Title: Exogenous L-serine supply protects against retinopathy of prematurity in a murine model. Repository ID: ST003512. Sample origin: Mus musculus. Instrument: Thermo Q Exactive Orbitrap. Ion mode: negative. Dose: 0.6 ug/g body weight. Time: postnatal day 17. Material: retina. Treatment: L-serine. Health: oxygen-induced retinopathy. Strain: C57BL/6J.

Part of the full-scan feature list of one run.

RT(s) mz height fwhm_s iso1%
686 418.0251 3.5e4 13 -
686 87.2979 3.5e4 16 -
686 69.8913 3.4e4 11 -
686 86.6294 2.9e4 14 -
686 78.4153 2.8e4 18 -
686 574.9256 2.5e4 14 -
688 124.0266 1.0e5 6 -
688 88.4877 6.9e4 6 -
688 296.0069 6.8e4 28 -
688 123.6272 6.7e4 7 -
688 78.3841 6.3e4 7 -
688 124.3860 6.3e4 19 -
688 114.0183 6.2e4 13 -
688 69.9167 5.9e4 15 -
688 353.9496 5.9e4 17 -
688 812.5826 5.9e4 11 -
688 134.0411 5.8e4 23 -
688 115.5758 5.3e4 20 -
688 629.2468 5.3e4 16 -
688 157.3122 5.1e4 21 -
688 81.9602 5.0e4 19 -
688 226.5302 4.4e4 14 -
688 183.9692 3.9e4 14 -
688 69.9429 3.1e4 21 -
688 168.9892 3.1e4 15 -
688 91.7176 3.0e4 24 -
688 86.1884 2.9e4 20 -
688 67.9450 2.7e4 16 -
688 97.0040 2.7e4 14 -
688 88.4299 2.4e4 24 -
688 936.6000 2.4e4 20 -
688 83.3995 2.4e4 10 -
688 82.5690 2.1e4 18 -
688 84.0309 2.1e4 8 -
688 92.6902 2.0e4 18 -
688 68.4093 2.0e4 14 -
689 79.9431 9.4e4 19 -
689 132.0011 7.3e4 13 -
689 84.7031 7.2e4 12 -
689 80.9554 4.6e4 21 -
689 376.0311 4.3e4 19 -
689 85.0992 2.2e4 13 -
691 115.5210 3.0e4 23 -
691 84.5396 3.0e4 23 -
691 67.0316 1.7e4 9 -
692 74.0234 5.8e4 15 -
692 221.9628 5.1e4 14 -
692 163.9983 4.1e4 33 -
692 78.3843 4.0e4 9 -
692 78.3532 2.8e4 9 -
692 119.9749 2.5e4 16 -
692 92.6906 2.3e4 8 -
693 133.0403 1.1e5 8 -
693 585.0705 4.3e4 5 -
693 286.9766 3.9e4 20 -
693 123.0600 3.9e4 11 -
693 250.0172 3.3e4 6 -
693 629.2393 3.0e4 9 -
693 69.9167 2.4e4 10 -
694 335.0421 9.8e4 6 -
694 96.9683 8.5e4 10 -
694 123.0603 5.3e4 8 -
694 257.0437 4.3e4 10 -
694 235.9902 3.7e4 17 -
694 248.9508 1.6e4 7 -
696 132.9846 1.1e5 9 -
696 168.9797 4.6e4 9 -
696 84.7038 3.2e4 10 -
696 94.9959 1.8e4 15 -
697 472.0531 1.1e5 10 21
697 221.9455 6.1e4 17 -
697 223.9437 3.8e4 16 -
700 203.8330 2.1e4 14 -
700 103.0023 1.5e4 13 -
701 314.9639 6.3e4 8 -
701 137.0261 2.8e4 27 -
701 308.9907 2.7e4 15 -
701 495.0994 2.7e4 9 -
701 316.0331 2.2e4 11 -
701 194.9043 1.8e4 11 -
701 118.0032 1.6e4 149 -
701 327.0005 1.6e4 7 -
701 313.9677 1.4e4 5 -
701 386.9674 1.3e4 5 -
701 241.0289 1.3e4 8 -
702 300.0478 4.7e4 12 -
702 214.8313 3.2e4 8 -
702 346.0546 3.0e4 18 -
702 275.0203 2.4e4 12 -
702 205.8309 1.8e4 8 -
702 152.9847 1.3e4 7 -
702 227.2002 1.2e4 22 -
703 72.9918 3.5e4 26 -
703 343.0900 2.3e4 11 -
703 198.8634 2.3e4 15 -
703 127.8957 2.2e4 16 -
703 467.0893 2.1e4 7 -
705 296.0367 5.1e4 12 -
706 91.0288 5.4e4 10 -
706 121.0505 4.0e4 10 -
706 148.0500 3.3e4 11 -
706 133.0504 3.0e4 11 -
706 130.0396 3.0e4 7 -
706 81.0445 2.9e4 10 -
706 110.0346 2.4e4 11 -
706 82.0397 2.4e4 32 -
706 90.0085 2.4e4 8 -
706 171.0661 2.3e4 11 -
706 124.0501 2.0e4 7 -
706 94.9625 1.8e4 20 -
706 190.0719 1.5e4 10 -
706 114.9799 1.5e4 17 -
706 198.0769 1.4e4 6 -
706 93.9717 1.3e4 8 -
706 216.0875 1.2e4 7 -
706 144.0551 1.2e4 6 -
706 134.0456 1.1e4 10 -
708 145.0504 6.7e4 10 -
708 131.0349 5.5e4 10 -
708 142.0493 5.2e4 11 -
708 116.0703 4.2e4 13 -
708 120.0553 3.4e4 10 -
708 157.0504 3.0e4 10 -
708 122.0345 3.0e4 11 -
708 136.0500 2.5e4 12 -
708 105.0444 2.2e4 11 -
708 150.0657 2.1e4 28 -
708 118.0397 2.1e4 10 -
708 123.0550 1.6e4 18 -
708 172.0612 1.3e4 8 -
708 189.0765 1.2e4 6 -
709 243.0261 7.8e4 11 7
709 160.0962 6.9e4 11 10
709 262.1283 4.8e4 8 -
709 83.0126 3.6e4 11 -
709 571.2308 1.3e4 9 -
709 248.0196 1.2e4 11 -
711 146.0806 1.5e4 9 -
712 365.1340 4.9e4 9 19
712 258.0371 4.8e4 9 -
712 77.9683 2.0e4 45 -
712 243.0974 1.2e4 9 -
713 125.0163 4.5e4 11 -
713 231.0261 1.8e4 12 -
713 490.1488 1.6e4 6 -
713 189.0866 1.5e4 11 -
713 98.0056 1.3e4 9 -
713 228.0798 1.2e4 8 -
714 149.0075 1.8e4 15 -
716 116.9271 4.3e4 12 -
716 171.0395 2.3e4 11 -
716 661.0722 2.2e4 8 -
716 297.9712 2.0e4 11 -
717 236.9865 1.0e5 22 -
717 328.0806 5.8e4 9 -
717 172.9564 3.7e4 19 -
717 219.0608 3.3e4 15 -
717 354.0254 3.1e4 8 -
717 88.0537 2.6e4 5 -
717 133.0318 1.9e4 20 -
717 296.0850 1.2e4 7 -
718 256.0926 5.4e4 8 11
718 141.0654 3.7e4 9 -
718 228.0265 1.2e4 13 -
720 92.0462 5.1e4 11 -
720 235.9903 2.6e4 22 -
720 94.9960 2.0e4 37 -
720 121.0280 1.9e4 49 -
720 202.0087 1.8e4 17 -
720 162.0392 1.7e4 17 -
720 283.1036 1.6e4 11 -
720 230.1132 1.5e4 7 -
720 242.0769 1.3e4 8 -
720 212.1025 1.2e4 7 -
721 88.0236 8.8e4 7 -
721 291.1661 4.2e4 12 -
721 435.1176 1.6e4 12 -
722 89.0361 3.6e4 11 -
722 186.0181 3.3e4 11 -
722 121.9982 1.4e4 42 -
722 168.0165 1.3e4 13 -
724 145.0909 7.6e4 12 -
724 152.0425 5.8e4 12 -
724 97.0268 2.8e4 12 -
724 306.0753 1.5e4 25 -
725 261.1303 9.7e4 8 11
725 283.1124 7.3e4 11 -
725 429.0568 4.6e4 8 -
725 392.1997 4.2e4 7 -
725 193.0338 4.1e4 20 -
725 163.0609 4.0e4 19 -
725 131.0577 3.9e4 9 -
725 134.0344 2.4e4 8 -
725 159.0660 2.2e4 19 -
725 78.3836 1.9e4 12 -
725 669.3377 1.7e4 5 -
725 779.3522 1.5e4 9 -
725 299.0861 1.4e4 11 -
725 221.9640 1.4e4 26 -
725 306.1656 1.4e4 9 -
725 353.9494 1.3e4 12 -
725 162.0657 1.2e4 24 -
726 125.8988 5.7e4 17 -
726 276.1301 3.9e4 7 -
726 233.9932 3.4e4 10 -
726 130.0882 3.1e4 5 -
726 277.0575 2.9e4 16 -
726 92.0241 2.8e4 9 -
726 84.0442 2.7e4 9 -
726 82.0285 2.5e4 13 -
726 407.1994 2.5e4 7 -
726 186.0769 2.1e4 6 -
726 78.3842 1.9e4 12 -
726 84.7036 1.7e4 6 -
726 97.0394 1.5e4 12 -
726 175.0609 1.3e4 8 -
726 134.0415 1.3e4 10 -
726 684.2353 1.3e4 5 -
726 69.9168 1.2e4 13 -
726 574.9517 1.2e4 8 -
726 279.6671 1.1e4 19 -
728 291.1297 4.8e4 10 -
728 120.0188 2.7e4 36 -
728 95.0237 2.2e4 12 -
728 88.4883 1.7e4 16 -
728 99.0550 1.4e4 9 -
728 108.0189 1.2e4 25 -
728 115.9192 1.2e4 9 -
728 462.3047 1.2e4 16 -
729 113.0342 1.1e5 12 -
729 109.0393 8.2e4 12 -
729 101.0707 6.5e4 9 -
729 114.0182 4.9e4 12 -
729 98.0233 2.7e4 17 -
729 185.0917 1.9e4 6 -
729 314.0861 1.3e4 10 -
730 233.0765 1.0e5 10 9
730 167.0422 9.4e4 11 -
730 298.1119 6.7e4 10 -
730 125.0342 5.3e4 12 -
730 201.0179 2.8e4 11 -
730 487.1763 2.8e4 9 -
730 175.0233 1.8e4 23 -
730 201.0503 1.8e4 7 -
730 84.7046 1.5e4 11 -
730 447.0578 1.2e4 9 -
732 466.1221 8.0e4 7 -
732 341.1076 5.2e4 10 23
732 313.1118 3.3e4 9 -
732 319.0258 2.4e4 6 -
732 303.1298 2.1e4 10 -
732 292.0574 2.0e4 6 -
732 183.0162 1.6e4 13 -
732 127.0762 1.2e4 9 -
733 195.0495 5.7e4 28 -
733 112.0390 3.0e4 10 -
733 198.8635 2.4e4 34 -
733 166.0528 1.7e4 29 -
733 314.9640 1.3e4 11 -
734 196.8653 1.1e5 41 -
734 191.0182 8.5e4 28 -
734 125.8988 4.8e4 64 -
734 87.0075 4.0e4 8 -
734 261.0369 3.9e4 9 -
734 212.8333 2.9e4 36 -
734 214.8314 2.7e4 22 -
734 205.8311 2.7e4 18 -
734 243.9649 2.5e4 7 -
734 194.9044 2.4e4 9 -
734 260.0876 2.4e4 18 -
734 182.0113 2.2e4 10 -
734 183.9984 1.7e4 6 -
734 190.0165 1.4e4 6 -
734 154.9641 1.3e4 8 -
735 243.0374 1.0e5 7 -
735 221.9829 7.3e4 15 -
735 209.0288 6.3e4 9 -
735 351.0556 5.6e4 7 -
735 234.9123 4.4e4 5 -
735 252.9230 3.0e4 5 -
735 203.8329 2.8e4 25 -
735 439.0845 2.2e4 5 -
735 94.9624 1.8e4 35 -
735 299.9601 1.7e4 5 -
735 313.0334 1.4e4 7 -
735 326.9874 1.3e4 5 -
735 435.1246 1.2e4 5 -
737 118.9971 5.6e4 16 -
737 78.9699 2.1e4 8 -
737 259.0118 1.5e4 8 -
738 96.9506 7.6e4 7 -
738 279.5652 4.2e4 9 -
738 665.0670 3.9e4 13 25
740 145.0505 3.0e4 5 -
740 133.9902 2.3e4 18 -
740 264.0049 1.6e4 8 -
741 78.9703 9.8e4 7 -
741 215.1135 5.7e4 9 -
741 332.0292 2.8e4 13 -
741 194.9937 2.0e4 8 -
741 176.9766 1.8e4 7 -
741 118.9500 1.6e4 23 -
741 205.9879 1.6e4 10 -
742 216.9270 6.3e4 19 -
742 423.1597 5.2e4 13 23
742 387.0086 4.0e4 11 -
742 198.9818 3.5e4 19 -
742 265.1467 1.5e4 12 -
744 512.8213 1.0e5 9 -
744 214.0471 9.2e4 9 -
744 278.9485 6.2e4 11 -
744 390.8991 6.0e4 11 -
744 409.1441 5.6e4 13 17
744 319.0422 4.8e4 12 -
744 314.9041 3.8e4 17 -
744 437.1754 3.7e4 15 26
744 536.0671 2.7e4 8 -
744 119.9746 2.4e4 55 -
744 610.7979 2.2e4 10 -
744 317.0976 1.9e4 8 -
744 395.1285 1.9e4 13 -
744 210.9998 1.9e4 14 -
744 252.0378 1.7e4 17 -
744 488.8757 1.7e4 9 -
744 295.0229 1.6e4 11 -
744 232.9010 1.2e4 13 -
745 585.0754 8.2e4 9 15
745 80.9620 4.5e4 19 -
745 152.9255 3.1e4 23 -
745 271.9987 2.0e4 9 -
745 316.8677 1.6e4 12 -
745 205.8656 1.5e4 18 -
745 412.8808 1.5e4 14 -
745 474.8110 1.4e4 15 -
745 84.7039 1.3e4 16 -
746 198.9164 1.9e4 19 -
746 194.9949 1.8e4 8 -
746 176.9776 1.3e4 8 -
748 78.9706 8.8e4 16 -
748 96.9501 3.8e4 12 -
748 223.9856 2.8e4 19 -
748 266.9570 2.1e4 8 -
748 78.3837 1.5e4 19 -
749 96.9512 9.3e4 9 -
749 266.9665 2.2e4 8 -
749 215.9450 2.1e4 32 -
749 196.0113 1.9e4 9 -
750 96.9848 5.1e4 5 -
750 203.0658 1.9e4 9 -
750 88.4878 1.2e4 13 -
751 200.0550 6.3e4 8 -
751 303.1768 5.0e4 11 -
751 241.0816 3.9e4 7 -
751 244.0449 2.9e4 10 -
751 325.0641 2.6e4 7 -
751 285.1583 2.3e4 11 -
751 428.0963 2.2e4 8 -
751 156.0650 2.0e4 7 -
751 121.5180 1.7e4 7 -
751 540.9921 1.7e4 8 -
751 499.0356 1.5e4 7 -
751 93.0445 1.2e4 32 -
753 615.2576 8.4e4 11 28
753 629.2733 7.6e4 13 35
753 226.0343 5.5e4 10 -
753 643.2894 5.0e4 14 55
753 461.0257 4.0e4 13 -
753 601.2422 3.3e4 14 -
753 108.0365 2.9e4 7 -
753 155.0447 2.7e4 16 -
753 120.0188 2.4e4 38 -
753 452.0480 2.2e4 10 -
753 403.0071 2.1e4 10 -
753 130.5330 1.9e4 7 -
753 129.0417 1.8e4 6 -
753 242.0785 1.6e4 10 -
753 182.0443 1.4e4 10 -
753 136.9606 1.4e4 30 -
753 147.0477 1.3e4 8 -
753 84.7045 1.2e4 14 -
753 333.9990 1.2e4 10 -
753 286.0686 1.2e4 10 -
753 157.3128 1.2e4 45 -
754 443.0150 1.0e5 14 -
754 226.0472 5.7e4 10 -
754 240.5460 4.1e4 10 18
754 152.9943 3.8e4 10 -
754 607.1732 3.6e4 10 29
754 181.0256 3.0e4 12 -
754 550.0244 1.7e4 7 -
754 241.0708 1.2e4 6 -
756 189.0502 6.3e4 13 -
756 275.1237 2.5e4 10 -
756 167.0099 1.7e4 7 -
756 124.9990 1.6e4 10 -
757 264.1076 2.8e4 8 -
757 361.9217 1.6e4 12 -
758 174.0870 2.6e4 13 -
758 181.0214 2.1e4 7 -
758 619.1518 1.6e4 8 -
